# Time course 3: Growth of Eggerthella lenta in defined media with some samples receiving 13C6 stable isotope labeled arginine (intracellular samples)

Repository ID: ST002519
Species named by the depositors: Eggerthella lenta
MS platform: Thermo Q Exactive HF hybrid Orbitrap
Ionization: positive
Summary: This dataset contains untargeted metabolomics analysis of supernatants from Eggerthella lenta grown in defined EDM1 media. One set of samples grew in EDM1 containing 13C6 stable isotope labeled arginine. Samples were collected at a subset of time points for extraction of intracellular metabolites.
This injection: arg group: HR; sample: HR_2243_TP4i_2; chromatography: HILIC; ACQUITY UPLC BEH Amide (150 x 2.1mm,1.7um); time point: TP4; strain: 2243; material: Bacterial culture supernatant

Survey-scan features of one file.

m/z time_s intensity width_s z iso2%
161.973 80 6.1e4 5 - -
110.522 81 1.2e5 12 - -
184.540 81 7.6e4 8 - -
327.174 81 1.9e5 6 - -
309.254 81 1.3e5 10 - -
256.191 81 1.1e5 3 - -
400.973 81 1.1e5 3 - -
311.270 81 8.9e4 3 - -
141.999 81 8.0e4 21 - -
118.123 81 7.7e4 18 - -
113.749 81 7.5e4 8 - -
331.304 81 7.5e4 8 - -
144.992 81 6.2e4 9 - -
326.093 82 6.0e5 6 1 53
113.750 82 1.3e5 5 - -
155.118 82 7.6e4 6 - -
275.233 82 4.1e5 2 - -
300.898 82 2.4e5 27 - -
141.990 82 1.2e5 12 - -
93.074 82 7.1e4 9 - -
146.027 82 5.6e4 9 - -
107.073 83 2.3e5 4 - -
214.119 83 1.4e5 7 - -
408.788 83 1.3e5 18 - -
215.105 83 1.3e5 12 - -
140.967 83 1.3e5 6 - -
217.098 83 9.7e4 6 - -
159.027 83 6.9e4 22 - -
110.060 83 6.4e4 16 - -
71.972 83 6.3e4 39 - -
219.188 83 5.9e4 5 - -
402.270 83 5.8e4 2 - -
214.211 83 5.8e4 4 - -
128.963 83 4.9e4 4 - -
141.953 83 3.7e5 16 - -
330.247 83 2.1e5 6 - -
174.149 83 1.6e5 3 - -
99.014 83 1.1e5 12 - -
195.113 83 8.8e4 4 - -
117.074 83 8.1e4 23 - -
117.102 83 7.9e4 11 - -
220.133 83 6.8e4 13 - -
214.032 84 3.8e5 15 - -
224.989 84 1.1e5 31 - -
141.947 84 9.7e4 15 - -
196.119 84 8.0e4 25 - -
178.159 84 7.7e4 22 - -
99.055 84 6.9e4 11 - -
209.138 84 2.1e5 9 - -
170.154 84 1.1e5 3 - -
141.929 84 1.0e5 5 - -
99.012 84 5.1e4 5 - -
261.218 85 2.6e5 2 - -
214.060 85 1.2e5 7 - -
108.518 85 6.5e4 4 - -
99.948 85 6.1e4 6 - -
390.798 85 5.5e4 8 - -
221.994 85 5.0e4 4 - -
453.369 86 2.5e5 2 - -
183.985 86 1.7e5 4 - -
289.027 86 1.1e5 2 - -
165.112 87 9.0e4 5 - -
198.177 87 2.9e5 9 - -
306.902 87 8.5e4 33 - -
214.049 87 7.5e4 6 - -
271.049 87 6.9e4 15 - -
116.082 87 5.8e4 4 - -
144.976 88 1.7e5 20 - -
439.354 88 1.4e5 2 - -
96.045 88 1.3e5 10 - -
97.965 88 9.4e4 7 - -
248.863 88 8.8e4 9 - -
277.860 88 8.6e4 18 - -
140.967 88 8.4e4 7 - -
70.942 88 7.9e4 23 - -
400.822 88 7.7e4 13 - -
141.972 88 6.9e4 6 - -
160.133 88 6.5e4 7 - -
211.180 88 6.4e4 12 - -
287.278 88 5.9e4 5 - -
313.144 88 5.4e4 23 - -
119.975 88 5.4e4 7 - -
536.727 88 5.3e4 5 - -
258.886 88 4.7e4 5 - -
206.067 88 4.4e4 5 - -
75.100 88 7.6e5 8 - -
184.134 88 5.0e5 3 - -
183.031 88 1.1e5 7 - -
111.055 88 1.0e5 29 - -
314.850 88 8.9e4 32 - -
98.014 88 7.0e4 5 - -
190.123 88 6.6e4 24 - -
156.139 88 5.9e4 3 - -
86.060 89 7.2e5 2 - -
202.144 89 2.3e5 3 - -
118.968 89 1.2e5 46 - -
183.001 89 9.1e4 9 - -
228.268 89 6.8e4 14 - -
144.973 89 6.1e4 13 - -
200.075 89 5.7e4 4 - -
165.106 89 5.5e4 6 - -
99.100 89 5.5e4 20 - -
90.507 89 5.2e4 27 - -
128.963 89 4.8e4 5 - -
245.866 89 4.7e4 7 - -
144.977 90 1.4e5 8 - -
166.109 90 9.4e4 6 - -
213.197 90 6.7e4 10 - -
316.797 90 6.1e4 9 - -
272.295 91 4.6e5 26 1 -
176.103 91 2.3e5 77 - -
142.004 91 2.0e5 33 - -
303.273 91 1.3e5 12 - -
304.892 91 1.1e5 27 - -
104.071 91 1.0e5 7 - -
114.094 91 9.9e4 8 - -
434.822 91 9.7e4 14 - -
90.074 91 8.5e4 6 - -
288.199 91 8.2e4 8 - -
84.045 91 8.0e4 37 - -
136.076 91 7.8e4 27 - -
195.113 91 5.1e4 2 - -
343.212 91 4.8e4 3 - -
226.012 91 1.6e5 19 - -
318.887 91 1.3e5 18 - -
99.013 91 8.4e4 4 - -
228.008 91 7.6e4 43 - -
357.824 91 7.3e4 18 - -
157.170 91 6.7e4 13 - -
103.131 91 6.5e4 6 - -
93.074 91 6.4e4 7 - -
309.895 91 6.2e4 13 - -
125.090 91 5.2e4 3 - -
336.803 91 4.9e4 7 - -
97.040 92 1.7e5 7 - -
217.098 92 9.1e4 26 - -
258.171 92 6.3e4 4 - -
180.138 92 4.7e4 4 - -
187.981 92 7.2e4 5 - -
234.115 92 7.1e4 27 - -
449.815 92 6.8e4 22 - -
337.121 92 6.4e4 11 - -
298.893 92 5.8e4 10 - -
213.975 92 5.3e4 4 - -
161.973 92 4.8e4 7 - -
394.794 92 4.6e4 6 - -
214.057 93 8.9e4 7 - -
99.014 93 8.5e4 6 - -
104.959 93 7.4e4 13 - -
313.906 93 6.1e4 7 - -
228.232 93 6.0e4 20 - -
314.218 93 5.4e4 4 - -
182.967 93 4.6e4 3 - -
302.269 94 6.7e5 18 - -
96.961 94 2.1e5 9 - -
74.099 94 1.3e5 9 - -
214.041 94 5.8e4 5 - -
184.540 94 5.3e4 4 - -
114.935 94 4.8e4 4 - -
197.168 94 1.0e5 14 - -
331.917 94 5.8e4 11 - -
198.177 95 3.1e5 8 - -
196.162 95 2.3e5 6 - -
214.133 95 5.0e4 3 - -
141.954 95 3.0e5 15 - -
141.989 95 9.4e4 5 - -
145.014 95 5.1e4 41 - -
188.129 96 3.9e5 3 - -
79.021 96 3.8e5 5 - -
136.112 96 3.0e5 5 - -
233.186 96 1.3e5 3 - -
197.127 96 5.8e4 7 - -
283.074 96 5.2e4 2 - -
330.247 97 2.1e5 6 - -
214.152 97 8.7e4 3 - -
144.992 97 6.5e4 7 - -
214.031 97 3.0e5 5 - -
128.963 97 5.2e4 8 - -
388.342 98 1.1e5 4 - -
221.994 98 6.6e4 9 - -
92.037 98 6.2e5 10 - -
240.181 98 4.0e5 7 - -
212.149 98 3.3e5 8 - -
196.180 98 2.2e5 9 - -
96.961 98 1.9e5 16 - -
139.999 98 1.6e5 13 - -
133.086 98 1.5e5 6 - -
215.105 98 1.3e5 3 - -
206.995 98 1.0e5 5 - -
357.348 98 8.3e4 17 - -
206.139 98 7.2e4 10 - -
110.060 98 7.2e4 23 - -
177.112 98 6.9e4 6 - -
89.071 98 4.5e4 4 - -
152.071 99 8.5e4 9 - -
140.967 99 8.5e4 9 - -
185.101 99 7.6e4 7 - -
407.824 99 6.9e4 38 - -
316.231 99 6.5e4 9 - -
320.885 99 4.9e4 5 - -
